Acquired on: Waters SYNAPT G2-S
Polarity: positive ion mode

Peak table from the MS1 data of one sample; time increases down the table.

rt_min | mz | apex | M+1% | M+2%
13.79 | 536.180 | 6.6e2 | - | -
13.79 | 218.151 | 6.2e2 | - | -
13.79 | 125.084 | 6.0e2 | - | -
13.79 | 788.639 | 5.9e2 | - | -
13.79 | 220.152 | 4.7e2 | - | -
13.82 | 610.596 | 2.3e3 | - | -
13.82 | 133.057 | 1.5e3 | - | -
13.82 | 208.151 | 5.7e2 | - | -
13.85 | 113.064 | 8.1e2 | - | -
13.85 | 720.552 | 7.6e2 | - | -
13.85 | 948.774 | 6.1e2 | - | -
13.85 | 539.927 | 5.1e2 | - | -
13.91 | 124.080 | 5.2e3 | - | -
13.91 | 110.064 | 4.7e3 | - | -
13.91 | 111.085 | 4.4e3 | - | -
13.91 | 149.076 | 4.0e3 | - | -
13.91 | 413.272 | 3.9e3 | 29 | -
13.91 | 136.081 | 3.8e3 | - | -
13.91 | 122.065 | 3.8e3 | 13 | -
13.91 | 163.092 | 3.3e3 | - | -
13.91 | 138.096 | 2.7e3 | - | -
13.91 | 165.108 | 2.5e3 | - | -
13.91 | 175.092 | 2.3e3 | - | -
13.91 | 150.097 | 2.3e3 | - | -
13.91 | 109.069 | 2.3e3 | 12 | -
13.91 | 137.076 | 2.1e3 | - | -
13.91 | 148.081 | 2.1e3 | - | -
13.91 | 177.108 | 2.0e3 | - | -
13.91 | 190.104 | 2.0e3 | 12 | -
13.91 | 174.085 | 2.0e3 | - | -
13.91 | 134.065 | 1.9e3 | - | -
13.91 | 180.120 | 1.7e3 | - | -
13.91 | 161.077 | 1.6e3 | - | -
13.91 | 188.088 | 1.3e3 | - | -
13.91 | 179.124 | 1.3e3 | - | -
13.91 | 206.136 | 1.3e3 | - | -
13.91 | 181.103 | 1.2e3 | - | -
13.91 | 97.069 | 1.2e3 | - | -
13.91 | 135.060 | 1.1e3 | - | -
13.91 | 204.120 | 1.0e3 | - | -
13.91 | 147.060 | 9.4e2 | - | -
13.91 | 169.139 | 8.7e2 | - | -
13.91 | 154.129 | 6.9e2 | - | -
13.91 | 187.093 | 6.8e2 | - | -
13.91 | 230.137 | 6.5e2 | - | -
13.91 | 165.072 | 5.9e2 | - | -
13.91 | 176.099 | 5.8e2 | - | -
13.91 | 214.105 | 5.7e2 | - | -
13.91 | 205.140 | 5.7e2 | - | -
13.91 | 179.087 | 5.6e2 | - | -
13.91 | 196.151 | 5.5e2 | - | -
13.91 | 552.650 | 5.4e2 | - | -
13.91 | 245.149 | 5.4e2 | - | -
13.91 | 203.125 | 5.1e2 | - | -
13.91 | 258.144 | 5.1e2 | - | -
13.91 | 81.037 | 5.0e2 | - | -
13.91 | 137.101 | 5.0e2 | - | -
13.91 | 159.060 | 5.0e2 | - | -
13.94 | 393.303 | 4.3e3 | 27 | -
13.94 | 429.247 | 2.9e3 | 24 | 10
13.94 | 409.277 | 2.7e3 | - | -
13.94 | 176.088 | 1.5e3 | - | -
13.94 | 152.112 | 1.2e3 | - | -
13.94 | 149.017 | 8.6e2 | - | -
13.94 | 164.087 | 7.6e2 | - | -
13.98 | 325.273 | 8.9e2 | - | -
13.98 | 313.275 | 4.7e2 | - | -
14.01 | 441.329 | 8.4e2 | - | -
14.01 | 663.466 | 4.6e2 | - | -
14.04 | 551.518 | 9.3e2 | - | -
14.04 | 70.058 | 7.8e2 | - | -
14.04 | 620.531 | 6.6e2 | - | -
14.04 | 98.064 | 6.1e2 | - | -
14.04 | 722.574 | 5.6e2 | - | -
14.04 | 271.094 | 5.5e2 | - | -
14.04 | 717.539 | 4.7e2 | - | -
14.04 | 380.229 | 4.7e2 | - | -
14.08 | 796.647 | 3.1e3 | 47 | 17
14.08 | 233.149 | 9.4e2 | - | -
14.08 | 173.076 | 8.8e2 | - | -
14.08 | 219.132 | 8.7e2 | - | -
14.08 | 297.217 | 6.9e2 | - | -
14.08 | 285.094 | 6.3e2 | - | -
14.08 | 203.100 | 6.0e2 | - | -
14.08 | 108.049 | 5.9e2 | - | -
14.08 | 236.164 | 5.2e2 | - | -
14.08 | 282.278 | 4.6e2 | - | -
14.13 | 192.120 | 1.9e3 | - | -
14.13 | 202.105 | 1.1e3 | - | -
14.13 | 229.116 | 7.8e2 | - | -
14.13 | 167.087 | 6.7e2 | - | -
14.13 | 696.674 | 6.2e2 | - | -
14.13 | 846.684 | 4.6e2 | - | -
14.17 | 666.662 | 1.2e3 | 48 | -
14.17 | 217.117 | 9.1e2 | - | -
14.17 | 932.802 | 6.3e2 | - | -
14.17 | 132.049 | 5.2e2 | - | -
14.20 | 684.223 | 7.5e2 | - | -
14.20 | 214.249 | 5.9e2 | - | -
14.23 | 691.519 | 1.5e3 | - | -
